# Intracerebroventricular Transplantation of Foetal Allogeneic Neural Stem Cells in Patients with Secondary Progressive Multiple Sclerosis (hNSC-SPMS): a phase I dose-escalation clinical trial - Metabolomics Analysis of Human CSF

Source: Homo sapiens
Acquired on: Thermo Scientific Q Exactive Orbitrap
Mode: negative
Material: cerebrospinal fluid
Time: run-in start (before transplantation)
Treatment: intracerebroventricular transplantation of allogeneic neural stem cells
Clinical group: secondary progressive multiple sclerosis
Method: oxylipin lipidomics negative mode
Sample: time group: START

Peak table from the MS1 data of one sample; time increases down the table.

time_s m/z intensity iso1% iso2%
57 177.011 5.6e4 - -
57 383.977 3.7e4 - -
57 129.878 3.4e4 - -
57 174.077 2.5e4 - -
57 361.995 2.4e4 - -
57 161.961 1.4e5 - -
57 151.050 1.3e5 - -
57 102.956 9.2e4 - -
57 154.898 4.1e4 - -
57 127.873 3.6e4 - -
57 151.070 2.6e4 - -
58 131.035 1.0e5 - -
58 126.880 9.6e4 - -
58 170.870 7.3e4 - -
58 189.957 6.9e4 - -
58 325.888 3.1e4 - -
58 181.061 2.6e4 - -
58 141.912 2.6e4 - -
59 261.942 3.5e5 7 -
59 245.947 1.3e5 - -
59 263.009 3.1e4 - -
59 176.998 3.1e4 - -
59 148.949 2.9e4 - -
59 237.934 2.8e4 - -
59 193.035 2.5e4 - -
59 208.953 8.0e4 - -
59 186.865 4.8e4 - -
59 315.076 2.2e4 - -
60 227.913 3.5e4 - -
60 259.947 2.5e4 - -
60 103.919 1.6e5 - -
60 172.867 4.8e4 - -
60 186.856 4.0e4 - -
60 280.990 3.9e4 - -
60 291.886 1.6e5 - -
60 167.020 1.3e5 - -
60 293.883 1.1e5 - -
60 248.961 5.8e4 - -
60 161.849 5.2e4 - -
60 213.025 3.8e4 - -
60 301.914 3.7e4 - -
60 187.873 3.3e4 - -
60 311.943 3.3e4 - -
60 256.916 3.1e4 - -
60 411.959 3.0e4 - -
60 254.927 2.4e4 - -
61 225.916 1.0e5 - -
61 357.925 7.9e4 - -
61 128.877 6.5e4 - -
61 104.927 5.9e4 - -
61 290.940 5.2e4 - -
61 156.959 3.7e4 - -
61 379.907 3.4e4 - -
61 150.988 2.4e4 - -
61 123.877 2.4e4 - -
61 394.891 2.1e4 - -
61 180.899 1.2e5 - -
61 182.896 4.6e4 - -
61 213.049 4.1e4 - -
61 139.907 3.4e4 - -
61 166.087 2.4e4 - -
61 163.051 2.2e4 - -
62 136.909 9.3e4 - -
62 335.917 5.3e4 - -
62 225.897 5.2e4 - -
62 287.942 4.8e4 - -
62 200.949 3.9e4 - -
62 159.878 3.7e4 - -
62 161.875 2.3e4 - -
62 205.839 1.6e5 - -
62 267.929 8.9e4 - -
62 119.060 3.7e4 - -
62 183.897 4.0e4 - -
63 209.834 5.2e4 - -
63 215.868 4.8e4 - -
63 217.866 3.6e4 - -
63 316.948 2.8e4 - -
63 445.085 2.1e4 - -
63 207.837 1.4e5 - -
63 186.929 3.4e4 - -
63 138.906 3.2e4 - -
63 271.922 2.4e4 - -
64 163.846 5.5e4 - -
64 136.894 5.0e4 - -
64 141.867 3.2e4 - -
64 181.098 7.4e4 - -
64 158.082 7.1e4 - -
64 124.039 5.8e4 - -
65 241.921 2.4e4 - -
65 237.014 3.6e4 - -
65 236.985 2.9e4 - -
66 185.043 2.6e5 - -
66 175.014 2.4e5 - -
66 206.951 1.3e5 - -
66 177.011 8.8e4 - -
66 216.980 8.8e4 - -
66 257.101 7.8e4 - -
66 383.977 7.8e4 - -
66 259.999 5.8e4 - -
66 361.995 5.2e4 - -
66 261.978 5.2e4 - -
66 209.950 4.5e4 - -
66 243.085 4.2e4 - -
66 208.948 3.1e4 - -
66 219.979 2.8e4 - -
66 251.950 2.5e4 - -
66 227.053 2.5e4 - -
66 121.059 2.4e4 - -
66 180.924 2.3e4 - -
66 176.046 2.3e4 - -
66 229.069 1.7e5 - -
66 247.014 6.6e4 - -
66 341.909 3.7e4 - -
66 170.082 2.2e4 - -
66 179.071 2.1e4 - -
67 172.991 2.0e5 - -
67 220.109 6.4e4 - -
67 179.093 3.7e4 - -
67 198.936 2.3e4 - -
67 237.099 2.3e4 - -
67 260.116 2.2e4 - -
67 329.901 2.5e4 - -
67 256.121 2.2e4 - -
68 136.931 3.0e4 - -
68 188.093 2.9e4 - -
68 117.045 2.3e4 - -
68 256.131 2.2e4 - -
68 210.950 2.2e4 - -
69 162.893 9.6e4 - -
69 241.069 3.8e4 - -
69 129.030 2.0e4 - -
69 263.104 1.1e5 - -
69 125.899 3.4e4 - -
69 326.904 3.1e4 - -
69 198.078 2.9e4 - -
69 200.094 2.5e4 - -
69 172.051 2.4e4 - -
69 251.115 2.4e4 - -
69 324.924 2.3e4 - -
69 253.218 2.1e4 - -
69 148.949 2.1e4 - -
69 181.061 2.0e4 - -
69 164.956 5.0e4 - -
69 247.120 4.7e4 - -
69 190.073 2.6e4 - -
69 228.089 2.5e4 - -
69 214.073 2.4e4 - -
69 191.057 2.4e4 - -
69 172.829 2.4e4 - -
69 169.051 2.2e4 - -
69 163.051 2.1e4 - -
70 213.078 3.1e4 - -
70 116.034 2.4e4 - -
70 114.935 5.3e4 - -
70 244.998 3.2e4 - -
70 209.093 2.8e4 - -
70 147.957 2.6e4 - -
71 232.120 2.5e4 - -
71 345.872 2.3e4 - -
71 215.129 2.1e4 - -
71 297.901 3.5e4 - -
71 254.927 2.3e4 - -
71 118.965 2.1e4 - -
71 194.924 2.5e4 - -
72 152.894 3.0e4 - -
72 122.024 2.6e4 - -
73 225.008 2.0e5 - -
73 187.014 5.1e4 - -
73 168.066 2.6e4 - -
73 227.004 2.2e4 - -
74 197.043 7.0e4 - -
74 274.987 2.9e4 - -
74 226.007 2.7e4 - -
74 238.120 2.1e4 - -
74 183.030 2.6e4 - -
75 204.993 2.5e4 - -
75 394.891 2.3e4 - -
75 339.920 4.2e4 - -
75 261.915 2.5e4 - -
76 297.828 2.8e4 - -
76 283.265 2.4e4 - -
76 178.993 2.3e4 - -
76 137.071 2.1e5 - -
76 169.907 2.5e4 - -
76 154.995 2.3e4 - -
76 177.103 2.3e4 - -
76 445.085 2.3e4 - -
77 229.874 4.0e4 - -
77 100.932 2.1e4 - -
77 154.898 2.0e4 - -
78 365.888 3.2e4 - -
78 167.037 2.1e4 - -
78 180.114 2.0e4 - -
79 140.071 1.2e5 - -
79 199.058 2.9e4 - -
79 183.113 5.9e4 - -
79 186.113 2.3e4 - -
79 114.074 2.3e4 - -
79 216.967 2.2e4 - -
79 122.060 2.2e4 - -
79 218.105 2.1e4 - -
79 283.930 2.0e4 - -
80 151.087 5.4e4 - -
80 253.218 2.1e4 - -
81 144.942 2.7e4 - -
81 151.875 2.1e4 - -
81 655.160 2.4e4 - -
82 281.969 2.2e4 - -
82 199.899 2.1e4 - -
82 233.947 7.1e4 - -
83 197.902 6.2e4 - -
83 150.982 4.7e4 - -
83 258.916 3.4e4 - -
83 184.097 3.0e4 - -
83 309.857 2.5e4 - -
83 146.923 6.5e4 - -
83 181.897 5.7e4 - -
83 258.979 2.9e4 - -
84 190.928 3.1e5 - -
84 206.972 5.1e4 - -
84 257.914 4.3e4 - -
84 227.905 2.3e4 - -
84 178.977 2.1e5 - -
84 248.141 3.0e4 - -
84 134.987 2.5e4 - -
84 256.131 2.4e4 - -
84 394.891 2.0e4 - -
85 102.948 1.2e5 - -
85 157.097 3.7e4 - -
85 152.978 6.4e4 - -
85 241.892 3.5e4 - -
85 210.125 3.0e4 - -
85 196.885 2.8e4 - -
85 188.933 2.3e4 - -
86 236.141 4.2e4 - -
86 146.081 3.6e4 - -
86 256.937 2.2e4 - -
87 113.071 3.3e5 - -
87 209.129 2.6e4 - -
87 182.082 3.5e4 - -
87 139.087 2.7e4 - -
87 132.045 2.1e4 - -
87 193.098 3.9e4 - -
87 172.097 3.1e4 - -
87 202.108 3.0e4 - -
88 213.124 2.7e4 - -
88 207.114 3.3e4 - -
88 319.925 2.4e4 - -
89 146.024 3.5e4 - -
89 291.885 1.0e5 - -
89 152.082 4.0e4 - -
89 214.025 2.5e4 - -
89 189.008 2.4e4 - -
89 292.893 2.0e4 - -
89 264.136 2.0e4 - -
90 213.025 2.0e5 - -
90 301.000 6.9e4 - -
90 108.044 6.3e4 - -
90 154.086 5.6e4 - -
90 284.956 4.6e4 - -
90 222.125 4.3e4 - -
90 339.888 3.5e4 - -
90 255.135 3.2e4 - -
90 132.066 2.6e4 - -
90 357.966 2.4e4 - -
90 447.918 2.3e4 - -
90 156.077 2.2e4 - -
90 464.114 2.1e4 - -
90 181.061 2.1e4 - -
90 369.985 2.1e4 - -
90 312.951 2.6e5 11 -
90 311.943 2.1e5 - -
90 329.954 1.8e5 12 -
90 126.055 1.6e5 - -
90 411.959 1.5e5 - -
90 329.859 1.2e5 - -
90 357.949 1.1e5 - -
90 301.914 9.8e4 - -
90 167.019 8.4e4 - -
90 355.969 7.9e4 - -
90 293.883 6.0e4 - -
90 337.891 5.6e4 - -
90 302.996 5.5e4 - -
90 479.971 5.3e4 - -
90 403.972 5.0e4 - -
90 347.920 4.8e4 - -
90 283.948 4.4e4 - -
90 303.911 3.4e4 - -
90 315.949 3.3e4 - -
90 345.940 3.1e4 - -
90 469.942 2.9e4 - -
90 459.913 2.5e4 - -
90 407.931 2.4e4 - -
90 301.959 2.3e4 - -
90 266.945 2.2e4 - -
90 199.108 2.1e4 - -
90 327.862 1.1e5 - -
90 255.953 4.7e4 - -
90 302.922 4.5e4 - -
90 328.995 3.1e4 - -
90 225.124 3.1e4 - -
90 186.899 3.0e4 - -
90 194.924 2.3e4 - -
90 207.125 2.0e4 - -
90 263.152 2.0e4 - -
91 168.077 7.3e4 - -
91 168.114 4.9e4 - -
91 191.082 3.5e4 - -
91 132.044 2.3e4 - -
91 223.109 2.2e4 - -
91 155.082 1.4e5 - -
91 205.098 2.7e4 - -
92 331.856 3.9e4 - -
92 175.959 2.2e4 - -
92 169.098 6.8e4 - -
92 179.071 2.2e4 - -
92 175.087 2.1e4 - -
93 118.965 2.0e4 - -
94 153.103 7.4e4 - -
94 150.055 2.8e4 - -
94 261.915 2.1e4 - -
95 127.087 2.0e5 - -
95 183.912 5.3e4 - -
95 141.912 2.3e4 - -
96 211.109 2.6e4 - -
96 105.935 2.4e4 - -
96 252.136 2.2e4 - -
96 253.218 2.2e4 - -
96 169.907 2.1e4 - -
96 131.070 2.2e5 - -
96 138.055 1.2e5 - -
96 161.893 4.4e4 - -
96 129.066 4.2e4 - -
96 166.910 2.6e4 - -
96 271.228 2.1e4 - -
97 182.093 8.6e4 - -
97 188.082 6.7e4 - -
97 157.061 4.7e4 - -
97 170.093 4.3e4 - -
97 143.082 3.4e4 - -
97 207.949 2.0e4 - -
97 167.082 1.0e5 - -
97 141.066 9.3e4 - -
97 146.922 6.7e4 - -
97 297.901 3.0e4 - -
97 177.844 2.6e4 - -
98 179.936 1.4e5 - -
98 198.936 2.9e4 - -
98 187.873 2.3e4 - -
98 186.067 2.0e4 - -
98 125.071 2.0e5 - -
98 149.071 1.4e5 - -
98 152.904 4.6e4 - -
98 161.849 2.7e4 - -
98 365.888 2.3e4 - -
98 197.093 5.8e4 - -
98 139.016 2.2e4 - -
99 196.109 6.1e4 - -
99 214.073 2.1e4 - -
99 187.007 2.1e5 - -
99 234.125 3.6e4 - -
99 128.071 3.1e4 - -
99 215.886 2.4e4 - -
99 170.082 2.4e4 - -
99 581.141 2.3e4 - -
99 158.035 2.3e4 - -
99 335.917 2.2e4 - -
100 179.082 7.0e4 - -
100 222.088 4.5e4 - -
100 154.050 3.5e4 - -
100 140.082 2.8e4 - -
100 163.051 2.5e4 - -
100 165.066 1.0e5 - -
100 169.061 4.9e4 - -
100 237.099 2.8e4 - -
100 122.071 2.6e4 - -
100 250.120 2.3e4 - -
100 132.044 2.0e4 - -
100 223.918 2.2e4 - -
101 188.933 2.1e4 - -
101 217.866 3.0e4 - -
101 163.941 2.6e4 - -
101 257.176 2.3e4 - -
101 183.886 2.1e4 - -
101 215.129 2.0e4 - -
102 207.931 2.8e5 - -
102 247.963 6.4e4 - -
102 278.854 4.5e4 - -
102 309.857 3.1e4 - -
102 205.936 2.3e4 - -
102 143.045 1.0e5 - -
102 151.039 3.5e4 - -
102 123.945 3.4e4 - -
102 185.093 3.3e4 - -
102 196.072 2.2e4 - -
103 206.093 9.2e4 - -
103 152.071 3.1e4 - -
103 176.046 2.6e4 - -
103 163.087 7.3e4 - -
103 159.893 7.0e4 - -
